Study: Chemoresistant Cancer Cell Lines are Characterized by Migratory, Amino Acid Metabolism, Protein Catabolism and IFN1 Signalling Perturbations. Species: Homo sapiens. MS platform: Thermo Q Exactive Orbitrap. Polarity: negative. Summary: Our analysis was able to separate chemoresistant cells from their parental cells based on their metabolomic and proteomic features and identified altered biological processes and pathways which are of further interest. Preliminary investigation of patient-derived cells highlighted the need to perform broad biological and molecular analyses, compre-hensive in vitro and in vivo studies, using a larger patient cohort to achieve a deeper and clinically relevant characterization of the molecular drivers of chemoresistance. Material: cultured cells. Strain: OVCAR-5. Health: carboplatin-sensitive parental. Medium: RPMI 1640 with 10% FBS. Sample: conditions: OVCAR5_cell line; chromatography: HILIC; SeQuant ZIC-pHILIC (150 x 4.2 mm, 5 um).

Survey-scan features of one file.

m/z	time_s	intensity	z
329.8575	926	1.2e6	1
670.7543	926	1.2e6	-
834.6758	926	1.0e6	-
463.8018	926	9.9e5	-
424.8311	926	9.4e5	-
730.7099	926	9.2e5	-
537.7804	926	8.4e5	-
448.7950	926	6.7e5	-
506.7948	926	6.7e5	-
472.8215	926	6.4e5	-
388.8146	926	6.3e5	-
485.7961	926	6.2e5	-
768.7050	926	5.8e5	-
327.9225	926	5.6e5	-
428.8091	926	5.6e5	-
499.8564	926	4.8e5	-
98.9736	926	3.7e5	-
132.9255	926	3.5e5	-
330.8796	926	2.8e6	-
494.8046	926	2.6e6	1
710.7468	926	2.2e6	-
487.8048	926	1.6e6	-
373.8564	926	1.6e6	-
114.9542	926	1.2e6	-
434.8230	926	1.2e6	-
401.8376	926	1.2e6	-
664.7387	926	1.2e6	-
425.8390	926	1.1e6	-
328.8591	926	1.0e6	-
507.8005	926	1.0e6	-
221.9582	926	8.6e5	-
1046.6054	926	8.3e5	-
1048.6033	926	8.1e5	-
183.9626	926	7.7e5	-
778.7171	926	7.5e5	-
505.7924	926	7.1e5	-
423.8321	926	6.7e5	-
279.9161	926	4.4e5	-
354.8337	926	4.2e5	-
414.8616	927	2.7e6	-
776.7187	927	1.5e6	-
606.7795	927	1.2e6	-
454.8160	927	1.1e6	-
222.9153	927	1.1e6	-
163.9996	927	1.1e6	-
455.8179	927	1.0e6	1
264.9081	927	9.9e5	-
426.8386	927	9.7e5	-
320.8748	927	9.2e5	-
860.6998	927	9.0e5	-
247.9818	927	8.7e5	-
287.9298	927	7.6e5	-
511.8067	927	7.6e5	-
882.6822	927	6.5e5	-
226.9127	927	5.8e5	-
1152.5667	927	5.1e5	-
489.8288	927	4.8e5	-
140.9277	927	3.6e5	-
194.9887	927	3.5e5	-
405.8436	928	2.7e6	-
372.8582	928	2.3e6	-
406.8412	928	1.7e6	-
323.8825	928	1.7e6	-
816.7101	928	1.2e6	-
332.8770	928	1.2e6	-
319.8758	928	1.1e6	-
416.8594	928	1.0e6	-
478.8214	928	9.3e5	-
712.7450	928	8.9e5	-
818.7092	928	8.1e5	-
354.8812	928	7.5e5	-
393.8940	928	6.4e5	-
269.9638	929	2.0e6	-
418.8554	929	2.0e6	-
375.9280	929	1.8e6	-
344.8776	929	1.7e6	-
377.8630	929	1.5e6	-
542.8082	929	1.4e6	-
96.9879	929	1.3e6	-
207.9894	929	8.6e5	-
525.8806	929	7.6e5	-
460.8499	929	7.2e5	-
449.8565	929	6.3e5	-
758.7514	930	2.8e6	-
335.9351	930	2.6e6	-
365.8733	930	1.4e6	-
547.8626	930	1.2e6	-
641.7747	930	1.2e6	-
513.8298	930	1.2e6	-
502.8387	930	1.2e6	-
524.8213	930	1.2e6	-
407.8649	930	1.1e6	-
694.7554	930	1.0e6	-
491.8467	930	8.5e5	-
312.8939	930	6.7e5	-
212.9989	930	6.7e5	-
340.9446	930	5.9e5	-
129.0166	931	2.0e6	-
173.0063	931	1.2e6	-
481.8918	931	1.0e6	-
